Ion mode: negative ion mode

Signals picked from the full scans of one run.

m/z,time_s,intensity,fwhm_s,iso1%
453.777,1098,2.1e1,6,-
570.697,1098,1.6e1,4,-
162.882,1098,1.0e1,3,-
217.864,1099,4.1e1,6,-
116.926,1099,1.1e1,9,-
100.930,1099,7.8e0,5,-
100.935,1099,7.1e0,6,-
134.872,1100,1.1e1,4,-
469.764,1100,9.1e0,5,-
162.930,1100,8.1e0,6,-
263.865,1101,3.5e1,5,-
334.789,1101,1.7e1,6,-
134.867,1101,1.0e1,8,-
372.794,1101,7.1e0,10,-
207.829,1101,6.1e0,5,-
453.787,1102,1.6e1,4,-
101.936,1102,5.4e0,4,-
117.935,1102,5.1e0,4,-
262.857,1103,3.1e1,4,-
424.779,1103,1.5e1,5,-
599.709,1103,6.1e0,2,-
217.864,1104,2.9e1,4,-
162.987,1104,9.1e0,3,-
252.836,1104,8.1e0,13,-
290.795,1104,7.1e0,3,-
254.844,1104,6.1e0,4,-
264.871,1104,5.1e0,4,-
152.895,1104,2.4e1,12,-
105.935,1104,1.1e1,5,-
614.660,1105,5.1e0,5,-
229.015,1105,5.1e0,4,-
207.837,1106,7.1e0,6,-
346.787,1106,6.5e0,7,-
173.869,1106,3.2e1,4,-
156.892,1107,7.1e0,4,-
286.817,1108,6.1e0,3,-
190.931,1109,3.0e1,7,-
219.865,1109,5.5e0,4,-
461.788,1109,5.1e0,7,-
171.872,1109,5.1e0,6,-
